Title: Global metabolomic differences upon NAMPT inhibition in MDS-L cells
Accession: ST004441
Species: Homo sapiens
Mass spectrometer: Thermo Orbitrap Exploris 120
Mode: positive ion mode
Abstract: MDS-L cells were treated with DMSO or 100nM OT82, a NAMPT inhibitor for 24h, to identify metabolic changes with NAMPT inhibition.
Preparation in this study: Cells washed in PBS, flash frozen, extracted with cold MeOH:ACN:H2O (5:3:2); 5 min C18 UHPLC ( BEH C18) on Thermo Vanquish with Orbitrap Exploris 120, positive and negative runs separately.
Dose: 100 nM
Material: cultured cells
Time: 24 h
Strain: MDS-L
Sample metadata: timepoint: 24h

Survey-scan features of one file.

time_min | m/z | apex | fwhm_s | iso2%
3.63 | 128.118 | 2.2e5 | 2 | -
3.63 | 111.092 | 1.4e5 | 2 | -
3.63 | 126.103 | 1.3e5 | 2 | -
3.63 | 112.087 | 1.0e5 | 2 | -
3.63 | 113.107 | 9.7e4 | 2 | -
3.63 | 781.188 | 7.7e4 | 4 | -
3.63 | 99.092 | 5.9e4 | 1 | -
3.63 | 167.129 | 5.4e4 | 1 | -
3.63 | 114.103 | 4.6e4 | 2 | -
3.63 | 140.118 | 4.4e4 | 2 | -
3.63 | 101.108 | 4.4e4 | 2 | -
3.63 | 138.103 | 4.1e4 | 2 | -
3.63 | 152.118 | 3.3e4 | 1 | -
3.63 | 154.134 | 3.0e4 | 3 | -
3.64 | 85.076 | 4.5e5 | 2 | -
3.64 | 99.055 | 3.8e5 | 2 | -
3.64 | 83.061 | 2.7e5 | 2 | -
3.64 | 140.082 | 8.5e4 | 3 | -
3.64 | 97.076 | 8.4e4 | 2 | -
3.64 | 98.072 | 6.0e4 | 1 | -
3.64 | 96.068 | 4.8e4 | 1 | -
3.64 | 95.061 | 4.4e4 | 3 | -
3.64 | 122.071 | 3.9e4 | 2 | -
3.64 | 82.053 | 3.3e4 | 4 | -
3.64 | 136.087 | 3.2e4 | 2 | -
3.64 | 783.186 | 3.2e4 | 5 | -
3.64 | 70.065 | 3.0e4 | 2 | -
3.64 | 107.061 | 5.4e4 | 4 | -
3.64 | 687.443 | 2.9e4 | 12 | -
3.66 | 712.235 | 5.7e4 | 13 | -
3.67 | 685.204 | 5.4e4 | 13 | -
3.68 | 685.436 | 2.7e5 | 11 | -
3.68 | 736.544 | 3.4e4 | 10 | -
3.69 | 663.454 | 4.6e4 | 9 | -
3.69 | 686.201 | 4.0e4 | 12 | -
3.69 | 684.203 | 1.1e5 | 10 | -
3.69 | 680.481 | 4.7e4 | 8 | -
3.70 | 87.092 | 3.8e5 | 2 | -
3.70 | 128.118 | 3.1e5 | 1 | -
3.70 | 123.079 | 2.6e5 | 1 | -
3.70 | 126.103 | 1.9e5 | 2 | -
3.70 | 111.092 | 1.6e5 | 2 | -
3.70 | 140.082 | 1.5e5 | 3 | -
3.70 | 112.087 | 1.3e5 | 2 | -
3.70 | 113.107 | 1.3e5 | 2 | -
3.70 | 97.076 | 1.3e5 | 2 | -
3.70 | 98.071 | 1.1e5 | 2 | -
3.70 | 107.061 | 9.0e4 | 4 | -
3.70 | 95.061 | 8.2e4 | 3 | -
3.70 | 96.068 | 7.4e4 | 2 | -
3.70 | 122.071 | 7.1e4 | 3 | -
3.70 | 138.103 | 5.7e4 | 2 | -
3.70 | 136.087 | 5.5e4 | 2 | -
3.70 | 149.082 | 5.3e4 | 3 | -
3.70 | 151.098 | 4.5e4 | 3 | -
3.70 | 114.103 | 4.3e4 | 1 | -
3.70 | 125.107 | 4.2e4 | 2 | -
3.70 | 152.118 | 4.1e4 | 2 | -
3.70 | 140.118 | 4.0e4 | 1 | -
3.70 | 131.082 | 4.0e4 | 2 | -
3.70 | 101.108 | 4.0e4 | 1 | -
3.70 | 82.053 | 3.8e4 | 3 | -
3.70 | 135.079 | 3.0e4 | 3 | -
3.70 | 179.129 | 2.7e4 | 2 | -
3.71 | 70.065 | 5.2e4 | 1 | -
3.71 | 108.068 | 4.6e4 | 4 | -
3.71 | 109.076 | 3.7e4 | 3 | -
3.71 | 202.109 | 3.6e4 | 6 | -
3.71 | 154.134 | 3.5e4 | 2 | -
3.71 | 148.087 | 3.2e4 | 6 | -
3.71 | 181.145 | 2.9e4 | 2 | -
3.72 | 103.956 | 1.1e5 | 5 | -
3.74 | 99.055 | 3.9e5 | 1 | -
3.74 | 83.061 | 2.8e5 | 1 | -
3.74 | 179.093 | 6.0e4 | 5 | -
3.74 | 167.093 | 4.1e4 | 3 | -
3.74 | 176.106 | 4.0e4 | 6 | -
3.74 | 174.090 | 2.8e4 | 5 | -
3.74 | 392.288 | 1.4e5 | 4 | -
3.75 | 803.544 | 2.2e5 | 3 | -
3.75 | 436.342 | 1.8e5 | 3 | -
3.75 | 454.293 | 8.2e4 | 3 | -
3.75 | 110.522 | 6.1e4 | 1 | -
3.75 | 481.254 | 4.5e4 | 2 | -
3.75 | 714.233 | 3.1e4 | 2 | -
3.76 | 111.092 | 1.4e5 | 1 | -
3.76 | 243.942 | 1.4e5 | 2 | -
3.76 | 97.076 | 1.3e5 | 2 | -
3.76 | 153.113 | 9.2e4 | 2 | -
3.76 | 107.967 | 6.6e4 | 2 | -
3.76 | 125.071 | 5.7e4 | 2 | -
3.76 | 311.929 | 5.7e4 | 2 | -
3.76 | 167.129 | 4.9e4 | 3 | -
3.76 | 349.183 | 3.8e4 | 2 | -
3.76 | 127.087 | 3.6e4 | 7 | -
3.76 | 175.954 | 3.0e4 | 2 | -
3.76 | 252.876 | 2.6e5 | 2 | -
3.76 | 326.877 | 2.4e5 | 3 | -
3.76 | 101.071 | 2.4e5 | 2 | -
3.76 | 184.889 | 2.2e5 | 2 | -
3.76 | 123.079 | 1.6e5 | 3 | -
3.76 | 530.839 | 1.5e5 | 2 | -
3.76 | 462.852 | 1.3e5 | 2 | -
3.76 | 163.098 | 1.3e5 | 1 | -
3.76 | 110.071 | 1.2e5 | 2 | -
3.76 | 447.904 | 1.0e5 | 2 | -
3.76 | 666.814 | 8.4e4 | 2 | -
3.76 | 379.917 | 8.0e4 | 2 | -
3.76 | 112.087 | 7.7e4 | 2 | -
3.76 | 598.827 | 7.6e4 | 2 | -
3.76 | 95.061 | 5.8e4 | 1 | -
3.76 | 515.892 | 5.7e4 | 2 | -
3.76 | 734.802 | 5.1e4 | 1 | -
3.76 | 583.879 | 5.0e4 | 2 | -
3.76 | 640.815 | 2.8e4 | 2 | -
3.76 | 180.990 | 2.7e4 | 1 | -
3.76 | 120.056 | 2.7e4 | 2 | -
3.76 | 121.064 | 2.7e4 | 3 | -
3.77 | 320.864 | 2.9e5 | 2 | -
3.77 | 388.851 | 2.4e5 | 2 | -
3.77 | 162.907 | 2.2e5 | 2 | -
3.77 | 456.839 | 2.0e5 | 2 | -
3.77 | 393.298 | 1.9e5 | 2 | -
3.77 | 524.826 | 1.6e5 | 2 | -
3.77 | 217.105 | 1.5e5 | 5 | -
3.77 | 592.814 | 1.3e5 | 2 | -
3.77 | 158.096 | 1.3e5 | 97 | -
3.77 | 261.131 | 1.0e5 | 5 | -
3.77 | 660.801 | 9.3e4 | 2 | -
3.77 | 728.789 | 9.2e4 | 1 | -
3.77 | 298.882 | 6.9e4 | 2 | -
3.77 | 796.776 | 6.7e4 | 1 | -
3.77 | 354.895 | 6.5e4 | 3 | -
3.77 | 305.157 | 5.0e4 | 3 | -
3.77 | 864.764 | 4.7e4 | 1 | -
3.77 | 802.790 | 3.5e4 | 2 | -
3.77 | 229.137 | 3.2e4 | 2 | -
3.77 | 230.895 | 3.2e4 | 2 | -
3.77 | 66.034 | 2.9e4 | 3 | -
3.77 | 472.902 | 4.0e5 | 2 | -
3.77 | 448.291 | 3.6e5 | 4 | -
3.77 | 69.045 | 1.6e5 | 5 | -
3.77 | 422.882 | 1.0e5 | 2 | -
3.77 | 927.820 | 7.2e4 | 2 | -
3.77 | 105.043 | 7.2e4 | 2 | -
3.77 | 284.910 | 6.5e4 | 4 | -
3.77 | 365.194 | 6.4e4 | 2 | -
3.77 | 383.204 | 4.7e4 | 2 | -
3.77 | 437.194 | 3.4e4 | 1 | -
3.77 | 393.210 | 2.9e4 | 1 | -
3.78 | 420.885 | 3.7e5 | 2 | -
3.78 | 488.873 | 3.3e5 | 2 | 34
3.78 | 352.898 | 3.0e5 | 2 | -
3.78 | 556.860 | 2.5e5 | 2 | -
3.78 | 88.112 | 2.3e5 | 3 | -
3.78 | 218.920 | 2.1e5 | 2 | -
3.78 | 804.845 | 2.0e5 | 1 | -
3.78 | 624.848 | 1.9e5 | 2 | -
3.78 | 872.832 | 1.9e5 | 1 | -
3.78 | 974.814 | 1.8e5 | 1 | -
3.78 | 692.835 | 1.8e5 | 2 | -
3.78 | 744.853 | 1.7e5 | 2 | -
3.78 | 676.865 | 1.5e5 | 2 | -
3.78 | 736.858 | 1.5e5 | 1 | -
3.78 | 880.827 | 1.0e5 | 2 | -
3.78 | 859.833 | 9.1e4 | 1 | -
3.78 | 850.555 | 8.1e4 | 2 | -
3.78 | 896.797 | 7.2e4 | 1 | -
3.78 | 80.948 | 7.1e4 | 1 | -
3.78 | 769.558 | 6.5e4 | 2 | -
3.78 | 901.812 | 6.5e4 | 1 | -
3.78 | 805.347 | 5.2e4 | 1 | -
3.78 | 772.856 | 5.1e4 | 2 | -
3.78 | 725.531 | 5.0e4 | 2 | -
3.78 | 876.571 | 5.0e4 | 1 | -
3.78 | 839.341 | 5.0e4 | 1 | -
3.78 | 757.851 | 4.7e4 | 1 | -
3.78 | 598.848 | 3.8e4 | 2 | -
3.78 | 782.568 | 4.7e5 | 3 | 16
3.78 | 194.118 | 3.9e5 | 1 | -
3.78 | 118.123 | 3.8e5 | 1 | -
3.78 | 289.177 | 2.8e5 | 1 | -
3.78 | 248.164 | 2.5e5 | 1 | -
3.78 | 172.094 | 2.4e5 | 1 | -
3.78 | 206.140 | 2.0e5 | 1 | -
3.78 | 808.584 | 1.8e5 | 2 | -
3.78 | 136.062 | 1.7e5 | 2 | -
3.78 | 345.898 | 1.5e5 | 2 | -
3.78 | 413.885 | 1.4e5 | 2 | -
3.78 | 549.860 | 1.2e5 | 1 | -
3.78 | 249.915 | 1.1e5 | 1 | -
3.78 | 446.888 | 9.8e4 | 2 | -
3.78 | 378.900 | 9.1e4 | 2 | -
3.78 | 589.853 | 8.9e4 | 1 | -
3.78 | 104.107 | 7.2e4 | 1 | -
3.78 | 766.538 | 7.0e4 | 2 | -
3.78 | 746.510 | 6.9e4 | 2 | -
3.78 | 514.875 | 6.7e4 | 2 | -
3.78 | 740.522 | 6.5e4 | 2 | -
3.78 | 756.553 | 5.3e4 | 1 | -
3.78 | 225.135 | 5.1e4 | 1 | -
3.78 | 258.146 | 5.0e4 | 1 | -
3.78 | 582.863 | 4.2e4 | 2 | -
3.79 | 353.220 | 4.5e5 | 1 | -
3.79 | 330.204 | 4.4e5 | 1 | -
3.79 | 165.114 | 4.4e5 | 1 | -
3.79 | 186.196 | 4.1e5 | 1 | -
3.79 | 350.115 | 3.6e5 | 1 | -
3.79 | 128.143 | 3.2e5 | 1 | -
3.79 | 103.956 | 2.9e5 | 3 | -
3.79 | 304.894 | 2.5e5 | 1 | -
3.79 | 143.154 | 2.2e5 | 1 | -
3.79 | 158.154 | 1.7e5 | 2 | -
3.79 | 105.954 | 1.6e5 | 1 | -
3.79 | 277.910 | 9.4e4 | 2 | -
3.79 | 342.264 | 8.7e4 | 1 | -
3.79 | 190.490 | 2.6e5 | 1 | -
3.79 | 209.946 | 1.7e5 | 2 | -
3.79 | 213.142 | 1.4e5 | 1 | -
3.79 | 92.004 | 4.6e5 | 1 | -
3.79 | 169.984 | 4.3e5 | 1 | -
3.79 | 354.932 | 4.1e5 | 3 | -
3.79 | 336.908 | 3.7e5 | 1 | -
3.79 | 304.921 | 3.2e5 | 1 | -
3.79 | 306.917 | 3.1e5 | 1 | -
3.79 | 315.929 | 3.0e5 | 2 | -
3.79 | 70.991 | 2.8e5 | 1 | -
3.79 | 128.019 | 2.6e5 | 2 | -
3.79 | 178.982 | 2.3e5 | 2 | -
3.79 | 357.877 | 2.2e5 | 2 | -
3.79 | 285.645 | 1.7e5 | 1 | -
3.80 | 83.536 | 4.8e5 | 2 | -
3.80 | 132.032 | 4.7e5 | 2 | -
3.80 | 114.526 | 4.5e5 | 1 | -
3.80 | 142.984 | 4.4e5 | 2 | -
3.80 | 114.558 | 4.3e5 | 1 | -
3.80 | 286.892 | 4.0e5 | 2 | -
3.80 | 118.028 | 3.9e5 | 2 | -
3.80 | 331.914 | 3.9e5 | 1 | -
3.80 | 135.970 | 3.9e5 | 1 | -
3.80 | 290.887 | 3.8e5 | 1 | -
3.80 | 160.984 | 3.7e5 | 2 | -
3.80 | 333.914 | 3.6e5 | 1 | -
3.80 | 187.995 | 3.4e5 | 1 | -
3.80 | 152.047 | 3.4e5 | 2 | -
3.80 | 88.004 | 3.3e5 | 2 | -
3.80 | 119.957 | 3.1e5 | 1 | -
3.80 | 304.917 | 2.9e5 | 1 | -
3.80 | 124.964 | 2.8e5 | 1 | -
3.80 | 302.921 | 2.8e5 | 1 | -
3.80 | 113.515 | 2.8e5 | 2 | -
3.80 | 133.030 | 2.7e5 | 2 | -
3.80 | 147.952 | 2.7e5 | 2 | -
3.80 | 100.957 | 2.6e5 | 2 | -
3.80 | 142.959 | 2.4e5 | 3 | -
3.80 | 309.895 | 2.4e5 | 2 | -
3.80 | 273.917 | 2.3e5 | 1 | -
3.80 | 386.750 | 2.3e5 | 1 | -
3.80 | 101.009 | 2.2e5 | 2 | -
3.80 | 174.957 | 2.2e5 | 2 | -
3.80 | 84.960 | 2.2e5 | 1 | -
3.80 | 162.967 | 2.2e5 | 2 | -
3.80 | 390.728 | 2.1e5 | 1 | -
3.80 | 296.966 | 1.9e5 | 1 | -
3.80 | 202.001 | 1.7e5 | 1 | -
3.80 | 168.987 | 1.1e5 | 1 | -
3.80 | 399.770 | 4.8e5 | 1 | -
3.80 | 123.049 | 4.5e5 | 2 | -
3.80 | 91.028 | 4.2e5 | 5 | -
3.80 | 119.029 | 4.2e5 | 2 | -
3.80 | 154.486 | 4.1e5 | 1 | -
3.80 | 92.005 | 3.5e5 | 2 | -
3.80 | 158.972 | 3.4e5 | 1 | -
3.80 | 114.518 | 3.4e5 | 2 | -
3.80 | 210.013 | 3.3e5 | 1 | -
3.80 | 175.492 | 3.2e5 | 7 | -
3.80 | 327.919 | 2.7e5 | 1 | -
3.80 | 102.553 | 2.6e5 | 2 | -
3.80 | 312.943 | 2.6e5 | 2 | -
3.80 | 157.974 | 2.5e5 | 2 | -
3.80 | 120.030 | 2.4e5 | 1 | -
3.80 | 176.492 | 2.1e5 | 2 | -
3.80 | 434.306 | 1.8e5 | 1 | -
3.80 | 177.981 | 1.8e5 | 3 | -
3.80 | 261.465 | 1.8e5 | 2 | -
3.80 | 138.980 | 1.8e5 | 2 | -
3.80 | 198.017 | 1.8e5 | 1 | -
3.80 | 160.972 | 1.5e5 | 1 | -
3.80 | 174.128 | 1.5e5 | 2 | -
3.80 | 435.306 | 1.4e5 | 2 | -
3.80 | 412.741 | 1.4e5 | 2 | -
3.80 | 185.627 | 1.3e5 | 2 | -
3.80 | 121.524 | 1.3e5 | 2 | -
3.80 | 96.961 | 1.2e5 | 1 | -
3.81 | 131.023 | 4.4e5 | 4 | -
3.81 | 119.514 | 3.7e5 | 4 | -
3.81 | 92.522 | 2.8e5 | 2 | -
3.81 | 129.536 | 2.7e5 | 4 | -
3.81 | 389.727 | 2.7e5 | 2 | -
3.81 | 139.041 | 2.6e5 | 4 | -
3.81 | 214.946 | 2.3e5 | 1 | -
3.81 | 271.895 | 2.2e5 | 1 | -
3.81 | 155.987 | 2.2e5 | 2 | -
3.81 | 704.523 | 1.6e5 | 2 | -
3.81 | 746.570 | 1.6e5 | 2 | -
3.81 | 748.529 | 1.2e5 | 2 | -
3.81 | 119.515 | 4.1e5 | 2 | -
3.81 | 224.012 | 3.9e5 | 4 | -
3.81 | 117.024 | 3.5e5 | 5 | -
3.81 | 82.022 | 3.4e5 | 2 | -
3.81 | 203.022 | 3.2e5 | 3 | -
3.81 | 155.975 | 2.3e5 | 4 | -
3.81 | 412.778 | 2.2e5 | 2 | -
3.81 | 730.539 | 1.4e5 | 2 | -
3.81 | 175.480 | 1.4e5 | 1 | -
3.82 | 129.525 | 2.9e5 | 2 | -
3.82 | 96.011 | 2.7e5 | 5 | -
3.82 | 285.894 | 2.5e5 | 2 | -
3.82 | 107.518 | 2.3e5 | 2 | -
3.82 | 122.964 | 2.2e5 | 1 | -
3.82 | 137.037 | 3.9e5 | 5 | -
3.82 | 369.352 | 3.7e5 | 6 | -
3.82 | 876.519 | 3.4e5 | 3 | -
3.82 | 114.022 | 3.1e5 | 6 | -
3.82 | 117.027 | 2.3e5 | 5 | -
3.82 | 150.988 | 2.3e5 | 4 | -
3.82 | 191.001 | 2.1e5 | 8 | -
3.82 | 224.992 | 2.0e5 | 4 | -
3.83 | 127.972 | 3.6e5 | 6 | -
3.83 | 161.494 | 3.0e5 | 3 | -
3.83 | 236.957 | 1.9e5 | 6 | -
3.83 | 213.946 | 1.9e5 | 2 | -
3.83 | 166.004 | 1.8e5 | 7 | -
3.83 | 193.999 | 1.6e5 | 1 | -
3.83 | 131.035 | 3.4e5 | 5 | -
3.83 | 224.989 | 3.3e5 | 11 | -
3.83 | 313.929 | 1.7e5 | 2 | -
3.84 | 96.515 | 3.3e5 | 4 | -
3.84 | 181.996 | 3.2e5 | 5 | -
3.84 | 89.011 | 2.0e5 | 4 | -
3.84 | 84.081 | 2.0e5 | 11 | -
3.84 | 196.994 | 3.0e5 | 9 | -
3.84 | 118.017 | 2.0e5 | 3 | -
3.85 | 875.916 | 2.5e5 | 4 | -
3.85 | 108.962 | 1.5e5 | 4 | -
3.85 | 157.974 | 1.6e5 | 1 | -
3.86 | 119.029 | 3.6e5 | 6 | -
3.86 | 125.536 | 2.4e5 | 7 | -
3.86 | 138.495 | 2.0e5 | 11 | -
3.86 | 169.002 | 1.6e5 | 3 | -
3.87 | 145.986 | 2.1e5 | 3 | -
3.87 | 117.027 | 1.7e5 | 8 | -
3.87 | 132.004 | 2.5e5 | 10 | -
3.87 | 121.966 | 2.5e5 | 3 | -
3.87 | 123.964 | 1.6e5 | 4 | -
3.88 | 123.040 | 1.8e5 | 8 | -
3.88 | 113.519 | 1.5e5 | 8 | -
3.88 | 150.014 | 3.3e5 | 15 | -
3.88 | 318.887 | 1.4e5 | 2 | -
3.89 | 224.992 | 1.4e5 | 2 | -
3.89 | 145.954 | 1.3e5 | 3 | -
3.90 | 98.984 | 2.4e5 | 11 | -
3.90 | 496.340 | 2.1e5 | 3 | -
3.90 | 950.560 | 2.1e5 | 2 | -
3.90 | 69.994 | 1.3e5 | 5 | -
3.90 | 124.978 | 1.1e5 | 5 | -
3.91 | 93.004 | 3.5e5 | 6 | -
3.91 | 201.976 | 1.4e5 | 3 | -
3.91 | 193.504 | 1.4e5 | 4 | -
3.91 | 118.017 | 1.1e5 | 4 | -
3.91 | 115.527 | 1.1e5 | 6 | -
3.92 | 284.911 | 4.2e5 | 6 | -
3.92 | 239.889 | 2.2e5 | 5 | -
3.92 | 286.906 | 2.0e5 | 6 | -
3.92 | 94.003 | 1.9e5 | 8 | -
3.92 | 249.913 | 1.5e5 | 6 | -
3.92 | 103.009 | 1.4e5 | 8 | -
3.92 | 266.938 | 1.7e5 | 5 | -
3.92 | 281.914 | 1.7e5 | 5 | -
3.92 | 270.887 | 9.3e4 | 6 | -
3.93 | 165.983 | 4.6e5 | 10 | -
3.93 | 102.010 | 2.8e5 | 7 | -
3.93 | 114.517 | 2.1e5 | 6 | -
3.93 | 354.841 | 2.0e5 | 5 | -
3.93 | 203.081 | 2.0e5 | 6 | -
3.93 | 119.029 | 3.4e5 | 3 | -
3.94 | 82.022 | 1.2e5 | 5 | -
3.94 | 102.128 | 1.2e5 | 7 | -
3.94 | 257.899 | 1.2e5 | 4 | -
3.95 | 387.814 | 1.3e5 | 9 | -
3.95 | 153.959 | 1.1e5 | 4 | -
3.95 | 193.999 | 1.3e5 | 7 | -
3.95 | 227.983 | 8.9e4 | 2 | -
3.96 | 280.915 | 4.7e5 | 6 | -
3.96 | 119.029 | 3.6e5 | 1 | -
3.96 | 174.128 | 1.4e5 | 14 | -
3.96 | 260.895 | 1.3e5 | 5 | -
3.96 | 283.915 | 1.2e5 | 4 | -
3.96 | 242.884 | 2.0e5 | 6 | -
3.96 | 420.788 | 1.4e5 | 9 | -
